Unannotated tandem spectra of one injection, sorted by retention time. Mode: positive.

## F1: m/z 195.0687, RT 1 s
70.031 4
70.925 3
72.904 5
83.029 12
98.031 6
109.012 6
110.043 27
123.016 15
124.085 5
132.933 14
138.042 100
139.044 5
142.930 3
150.946 11
154.051 7
168.959 2
169.113 2
195.069 24

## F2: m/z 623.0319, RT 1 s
125.966 4
245.922 3
269.923 4
287.936 4
289.931 7
290.914 4
291.925 4
311.938 4
331.944 14
333.939 4
351.950 9
353.948 5
373.957 4
391.966 4
393.963 22
395.959 4
413.970 13
415.966 13
455.982 18
457.980 5
475.990 22
477.985 37
478.983 4
540.004 100
541.006 8
558.015 31
623.032 78

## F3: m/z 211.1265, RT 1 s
70.032 50
72.010 5
72.905 6
84.050 5
86.067 14
98.031 47
110.033 7
114.064 17
127.059 12
132.933 9
137.046 14
138.045 5
138.103 50
142.928 4
150.943 13
153.044 11
154.051 100
155.057 14
155.134 7
166.102 8
168.134 5
183.128 31
211.125 62

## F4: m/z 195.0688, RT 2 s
70.031 4
70.924 3
72.904 5
83.029 8
98.030 4
109.012 6
110.043 26
114.921 2
123.016 13
124.086 5
132.933 14
138.042 100
139.045 5
142.930 5
150.946 12
154.051 8
155.952 2
169.112 2
195.069 22

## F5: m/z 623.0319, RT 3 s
269.923 5
287.936 4
289.931 6
290.915 5
291.927 4
311.936 4
329.949 4
331.944 12
333.940 4
351.951 9
353.946 5
373.955 5
393.964 23
395.960 4
411.976 3
413.970 16
415.966 14
455.982 19
457.979 6
475.990 23
477.985 39
478.981 4
540.004 100
541.006 9
558.014 34
623.031 77

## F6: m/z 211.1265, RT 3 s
70.032 76
72.012 11
86.066 27
97.041 5
98.031 51
113.046 5
114.063 35
114.920 5
122.997 6
127.060 13
130.938 15
132.933 13
137.046 7
138.040 7
138.104 73
142.928 9
150.946 7
153.044 9
154.051 100
155.056 9
155.133 20
165.114 6
166.100 7
183.128 27
194.101 6
195.071 5
211.126 73

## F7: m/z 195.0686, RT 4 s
69.011 2
70.032 5
70.925 5
72.904 5
83.029 8
98.031 5
109.012 5
110.043 31
111.957 2
123.017 15
124.087 3
132.934 14
138.042 100
139.045 3
142.931 4
150.946 13
153.043 2
154.051 8
195.069 25

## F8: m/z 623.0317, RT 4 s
125.966 4
269.924 5
287.936 4
289.931 7
290.917 4
291.927 4
311.937 4
329.949 4
331.944 11
333.939 4
351.951 8
352.936 3
353.948 4
373.957 4
391.967 3
393.963 24
395.961 4
411.975 3
413.970 14
415.966 14
455.982 18
457.978 6
475.990 22
477.985 38
478.982 3
540.004 100
541.007 10
558.015 32
559.018 4
623.032 74

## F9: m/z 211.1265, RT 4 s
70.032 66
71.035 8
72.011 5
72.902 6
86.065 22
98.031 45
111.997 5
114.032 5
114.064 23
114.921 6
125.046 5
127.061 11
130.938 7
132.931 14
137.047 7
138.104 68
139.106 6
148.952 5
149.934 5
150.946 12
153.045 15
154.050 100
155.059 10
155.133 14
183.129 21
209.119 5
211.127 64

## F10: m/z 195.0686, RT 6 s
69.011 4
70.032 6
70.924 2
72.904 7
83.029 9
98.030 5
109.012 4
110.043 33
123.016 16
124.086 2
132.933 16
138.042 100
139.045 4
142.930 6
150.946 13
154.050 7
195.069 25

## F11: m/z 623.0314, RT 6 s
125.966 4
269.924 5
287.935 4
289.931 8
290.916 5
291.926 4
311.936 3
329.948 5
331.944 13
333.940 4
351.952 9
352.937 4
353.947 4
373.956 5
393.964 25
395.960 4
413.970 14
415.966 12
455.983 21
457.977 6
475.990 23
477.985 38
540.004 100
541.007 9
558.015 33
623.031 77

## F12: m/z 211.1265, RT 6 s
70.032 54
71.035 5
71.052 5
72.011 8
72.903 5
86.065 18
98.030 53
110.041 8
111.999 10
114.063 25
125.047 6
126.052 7
132.935 9
137.047 6
138.104 77
150.946 5
152.049 6
153.042 9
154.051 100
155.059 12
155.133 11
167.131 5
183.130 28
194.099 5
209.107 5
211.126 59

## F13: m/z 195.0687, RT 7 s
69.011 4
70.032 5
70.925 4
72.904 7
83.028 9
90.917 2
98.031 4
109.012 5
110.043 27
123.017 19
124.087 4
132.934 15
138.042 100
139.045 4
142.930 4
150.946 13
154.051 8
155.952 2
168.956 3
195.069 25

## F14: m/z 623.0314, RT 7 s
125.966 5
269.923 5
287.936 3
289.931 8
290.915 4
291.927 4
311.937 4
329.948 4
331.944 12
351.951 9
352.935 4
353.945 4
373.956 4
393.963 23
395.960 4
413.970 15
415.967 14
455.982 20
457.980 6
475.990 22
477.986 38
478.983 4
540.004 100
541.006 8
558.015 31
623.031 80

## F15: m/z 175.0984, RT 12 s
70.032 100
71.016 2
71.034 4
72.047 2
72.905 2
84.050 11
98.030 2
98.946 5
110.043 2
116.043 9
130.072 24
131.075 3
158.070 4
175.098 4

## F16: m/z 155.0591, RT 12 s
66.002 6
70.032 37
72.904 32
81.013 13
82.020 19
82.033 11
83.029 62
84.050 15
85.006 6
90.919 7
93.015 48
95.030 13
99.064 6
109.045 6
110.044 100
111.042 7
119.037 6
127.060 12
132.933 16
155.059 17

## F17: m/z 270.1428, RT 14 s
86.029 5
98.031 6
110.044 4
120.054 6
123.029 2
136.037 8
141.042 25
164.097 2
165.081 24
183.093 18
210.106 9
211.090 100
212.093 8
270.142 10

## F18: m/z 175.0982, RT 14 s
68.016 3
70.032 100
71.015 3
71.034 4
72.048 8
84.050 15
98.031 3
110.042 3
112.059 4
116.043 12
130.072 28
158.069 3
175.097 4

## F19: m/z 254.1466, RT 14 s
70.032 4
98.031 12
110.044 2
122.070 4
125.045 24
154.052 3
166.112 2
167.097 36
168.099 3
169.112 3
194.110 7
195.094 100
196.097 7
197.109 4
254.147 6

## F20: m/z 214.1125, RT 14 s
70.032 7
82.034 4
84.049 6
85.008 27
98.031 53
99.035 2
109.048 3
110.041 2
113.008 10
125.045 4
127.061 68
155.059 100
156.063 4
214.113 5

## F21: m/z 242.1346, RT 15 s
68.016 3
70.032 4
84.050 19
86.029 21
98.031 2
110.044 3
112.049 5
113.044 3
114.028 3
129.077 2
134.072 8
137.045 2
140.047 3
141.042 100
142.046 5
151.100 3
155.059 9
157.076 4
169.040 9
170.048 37
179.097 7
185.072 9
197.111 13
225.107 81
226.110 6
242.134 7

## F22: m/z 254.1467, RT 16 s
70.032 4
98.031 14
110.044 4
122.070 4
125.045 23
154.051 3
166.112 2
167.097 36
168.100 3
169.112 3
194.110 8
195.094 100
196.097 7
197.109 3
254.147 7

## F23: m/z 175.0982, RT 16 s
70.032 100
71.034 3
72.048 5
84.049 14
86.066 4
93.015 3
98.029 2
110.043 3
112.059 3
116.043 6
130.072 19
156.054 2
158.071 3
175.100 4

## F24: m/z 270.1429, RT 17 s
70.032 3
86.029 4
98.031 6
110.044 20
119.009 3
120.054 6
123.029 2
136.037 54
137.039 3
141.042 24
156.054 6
164.097 3
165.081 24
166.083 2
175.098 2
183.093 18
210.106 10
211.090 100
212.093 8
270.143 11

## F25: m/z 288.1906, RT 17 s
70.032 24
72.048 3
84.049 6
86.066 25
97.046 2
98.031 4
110.043 5
112.059 13
114.075 3
115.060 6
116.044 27
129.077 4
130.072 17
132.077 3
136.050 2
140.058 3
155.059 2
156.091 8
157.087 5
158.070 24
166.101 3
175.098 100
176.101 6
181.077 5
183.129 3
185.083 3
208.126 2
212.111 4
225.154 3
228.154 4
229.083 2
229.138 5
253.151 5
271.163 12
288.191 23

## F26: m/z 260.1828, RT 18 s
70.032 4
84.013 3
84.050 100
85.053 5
86.066 15
98.031 2
110.043 5
125.045 2
127.061 2
129.077 12
130.025 5
130.061 30
139.063 3
147.090 12
155.059 6
195.094 4
243.155 2

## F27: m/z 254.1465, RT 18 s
70.032 6
84.049 4
98.031 14
110.044 5
122.070 4
125.045 25
154.051 3
166.112 2
167.097 38
168.100 3
169.112 4
194.110 8
195.094 100
196.097 7
197.108 4
254.146 7

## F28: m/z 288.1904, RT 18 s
70.032 27
72.048 2
84.013 2
84.049 9
86.065 32
87.069 2
97.047 2
98.031 3
110.043 7
112.060 13
114.075 3
115.059 6
116.044 30
129.077 4
130.072 19
132.076 2
133.072 2
140.057 2
156.091 9
157.086 5
158.070 27
159.074 2
166.101 3
175.098 100
176.101 6
181.077 3
183.129 3
185.083 5
208.126 2
212.110 4
225.155 3
228.154 3
229.139 5
253.151 5
271.163 10
288.190 25

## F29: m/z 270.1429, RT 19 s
86.029 4
98.031 5
110.044 11
120.054 5
136.037 12
141.042 22
165.081 20
183.093 15
210.106 7
211.090 100
212.093 8
270.142 10

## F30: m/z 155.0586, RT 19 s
65.006 2
68.014 2
70.031 97
71.034 3
80.018 6
81.021 3
82.034 77
83.030 4
84.049 13
85.008 21
91.023 11
93.015 7
94.036 2
95.029 4
97.049 5
98.031 14
99.063 18
103.026 5
107.025 3
109.046 2
110.042 12
114.015 5
119.027 2
125.048 4
127.061 48
128.063 2
134.034 3
135.039 12
136.010 3
136.053 2
138.029 5
153.040 2
155.059 100

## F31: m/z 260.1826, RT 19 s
70.031 6
84.013 2
84.050 100
85.052 5
86.065 8
110.044 8
112.059 3
127.061 2
129.077 10
130.025 5
130.061 12
147.090 5
175.098 3
195.094 2
197.145 2
243.154 3

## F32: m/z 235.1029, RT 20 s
70.032 6
81.013 4
82.021 10
83.029 8
84.049 3
93.015 7
95.031 2
110.044 100
111.047 4
121.013 4
137.046 2
138.042 2
149.048 3
154.051 5
162.081 14
166.039 4
207.106 6
217.091 6
235.103 33

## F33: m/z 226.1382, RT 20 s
70.032 16
84.050 16
97.047 2
98.031 6
110.043 2
112.048 7
125.045 100
126.049 5
127.060 2
136.088 5
138.103 2
153.043 9
154.051 59
155.054 3
181.113 18
209.111 83
210.114 4
211.124 2
226.138 4

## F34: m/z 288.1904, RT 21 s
70.032 49
84.049 25
86.065 39
98.031 10
107.021 12
110.043 18
112.059 27
115.060 9
116.044 23
120.054 6
127.061 7
129.077 15
130.072 17
132.077 8
136.051 17
140.057 5
146.036 5
155.059 7
156.090 5
157.086 7
158.070 26
166.101 6
175.098 100
176.100 6
181.078 10
183.129 5
202.104 5
208.127 5
212.111 8
225.154 5
228.154 7
229.084 5
229.138 10
271.163 16
275.125 9
288.191 24

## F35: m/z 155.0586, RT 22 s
67.007 3
70.032 100
71.035 2
80.017 3
82.034 58
83.040 4
84.049 2
85.009 16
97.047 2
98.031 13
99.062 13
110.033 5
114.015 4
127.061 48
128.064 3
138.030 3
153.042 5
155.059 99

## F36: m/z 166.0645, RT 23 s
77.006 5
79.022 5
91.024 10
93.040 8
95.019 2
102.018 2
103.026 97
104.029 6
105.017 2
107.021 2
118.038 2
119.046 3
120.054 100
121.058 5

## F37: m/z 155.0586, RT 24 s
68.016 2
70.032 87
71.035 5
80.018 2
82.034 62
83.041 6
85.008 16
98.030 12
99.063 14
110.033 5
127.061 44
128.064 3
138.031 2
153.043 4
155.059 100

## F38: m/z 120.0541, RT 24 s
77.006 35
78.001 5
80.018 13
91.024 90
92.026 9
93.031 5
95.020 30
102.017 18
103.026 100
104.026 9
105.016 16
118.039 18
120.054 14

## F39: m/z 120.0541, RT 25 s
77.006 52
78.013 7
91.024 58
92.028 7
95.020 16
102.017 17
103.026 100
104.028 11
105.017 19
117.029 4
118.036 12
120.053 14

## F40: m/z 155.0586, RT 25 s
68.016 3
70.031 100
71.034 4
82.033 62
83.039 6
84.049 3
85.009 19
93.015 3
97.046 3
98.030 12
99.063 13
110.033 6
112.047 2
114.016 3
127.061 48
128.063 3
153.042 5
155.059 98

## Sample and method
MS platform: impact HD
This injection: run type: medium control; time: 48 h; medium: Nutrient Broth; material: bacterial culture extract
Project: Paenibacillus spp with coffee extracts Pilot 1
